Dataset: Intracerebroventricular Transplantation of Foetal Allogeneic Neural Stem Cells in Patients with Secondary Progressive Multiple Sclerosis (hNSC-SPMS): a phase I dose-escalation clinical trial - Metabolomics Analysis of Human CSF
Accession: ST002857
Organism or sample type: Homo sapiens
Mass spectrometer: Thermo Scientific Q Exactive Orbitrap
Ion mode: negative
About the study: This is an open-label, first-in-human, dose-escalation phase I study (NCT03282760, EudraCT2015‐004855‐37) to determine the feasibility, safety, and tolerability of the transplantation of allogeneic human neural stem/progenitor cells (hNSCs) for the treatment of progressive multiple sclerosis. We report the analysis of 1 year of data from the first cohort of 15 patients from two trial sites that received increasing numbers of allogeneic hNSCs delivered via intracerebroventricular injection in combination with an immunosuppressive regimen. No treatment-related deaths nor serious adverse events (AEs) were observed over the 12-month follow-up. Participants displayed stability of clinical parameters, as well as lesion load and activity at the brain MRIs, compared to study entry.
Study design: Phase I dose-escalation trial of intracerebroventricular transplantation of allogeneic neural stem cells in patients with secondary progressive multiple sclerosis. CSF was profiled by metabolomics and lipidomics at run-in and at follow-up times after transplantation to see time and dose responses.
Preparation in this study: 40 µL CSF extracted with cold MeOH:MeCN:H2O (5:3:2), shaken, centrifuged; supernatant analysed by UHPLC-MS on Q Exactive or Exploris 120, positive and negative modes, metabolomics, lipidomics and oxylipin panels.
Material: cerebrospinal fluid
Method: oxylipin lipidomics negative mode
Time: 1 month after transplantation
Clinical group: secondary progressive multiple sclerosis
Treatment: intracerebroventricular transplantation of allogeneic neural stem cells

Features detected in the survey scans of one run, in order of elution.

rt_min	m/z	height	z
4.03	314.6600	9.9e4	-
4.03	435.2958	8.1e4	-
4.03	395.0044	6.2e4	-
4.03	458.9688	5.6e4	-
4.03	156.9800	5.1e4	-
4.03	455.9690	4.4e4	-
4.03	474.9630	3.5e4	-
4.03	222.6792	3.4e4	-
4.03	427.0320	3.1e4	-
4.03	460.9698	3.1e4	-
4.03	449.3121	3.0e4	-
4.03	298.5844	2.9e4	-
4.03	153.0577	2.8e4	-
4.04	413.0031	1.4e5	1
4.04	240.0637	1.2e5	-
4.04	287.2226	4.2e4	-
4.05	458.0009	1.5e5	-
4.05	312.5062	1.2e5	-
4.05	296.5179	6.3e4	-
4.05	525.0412	3.8e4	-
4.05	465.1104	2.4e4	-
4.05	102.9315	2.4e4	-
4.05	449.9693	2.3e4	-
4.05	472.9631	2.3e4	-
4.06	447.9722	3.4e4	-
4.06	255.1348	2.3e4	-
4.06	495.0489	3.3e5	1
4.06	449.0432	1.8e5	1
4.06	485.0200	4.8e4	-
4.06	541.0362	3.1e4	-
4.06	487.0173	2.7e4	-
4.07	385.0815	3.5e4	-
4.07	393.1047	3.3e4	-
4.07	656.1603	3.2e4	-
4.07	249.1530	2.8e4	-
4.08	148.9791	2.1e4	-
4.09	105.0445	2.1e4	-
4.09	277.1809	7.6e4	-
4.10	215.1648	1.0e5	1
4.10	209.0123	8.0e4	-
4.10	315.1811	6.0e4	-
4.10	371.2441	5.8e4	-
4.10	239.1651	2.3e4	-
4.11	569.1714	1.0e5	1
4.11	301.0233	3.0e5	-
4.11	431.0328	2.7e5	1
4.11	425.0535	1.6e5	1
4.11	419.0510	1.5e5	1
4.11	301.0059	1.2e5	-
4.11	747.3758	1.1e5	1
4.11	315.0216	9.3e4	-
4.11	282.9948	6.8e4	-
4.11	247.1702	6.4e4	-
4.11	302.0221	4.7e4	-
4.11	302.0055	2.2e4	-
4.12	285.2073	1.8e5	1
4.12	367.0141	4.0e4	-
4.12	303.9887	3.8e4	-
4.12	307.1894	3.2e4	-
4.12	161.0448	3.0e4	-
4.12	309.2072	2.5e4	-
4.13	391.2856	1.2e5	1
4.13	329.0735	5.7e4	-
4.13	525.0414	5.1e4	1
4.13	447.3117	3.3e4	-
4.13	116.9196	3.2e4	-
4.13	270.2154	2.9e4	-
4.13	434.9911	2.7e4	-
4.13	459.2733	2.1e4	-
4.13	118.9256	2.3e4	-
4.14	431.3178	3.8e4	1
4.15	325.1635	3.5e5	1
4.15	307.1588	2.2e5	1
4.15	393.1511	6.1e4	-
4.15	315.1346	2.9e4	-
4.15	387.1341	2.6e4	-
4.15	317.1066	2.3e4	-
4.15	475.3067	1.8e5	1
4.15	497.2890	1.0e5	1
4.15	277.1446	8.9e4	1
4.15	311.0631	5.5e4	-
4.15	160.8918	5.3e4	-
4.15	465.2777	3.9e4	-
4.15	283.2282	2.3e4	-
4.15	487.2599	2.2e4	-
4.15	405.1066	2.1e4	-
4.16	422.3279	6.4e4	-
4.16	575.0701	3.3e4	-
4.17	304.9645	2.1e5	-
4.17	423.0096	2.0e5	1
4.17	232.9244	1.0e5	-
4.17	495.0491	9.2e4	1
4.17	387.2391	6.9e4	1
4.17	350.9700	6.4e4	-
4.17	512.9786	6.1e4	-
4.17	305.9636	4.6e4	-
4.17	347.0116	4.6e4	-
4.17	289.9369	4.4e4	-
4.17	530.0498	4.0e4	-
4.17	284.9744	3.9e4	-
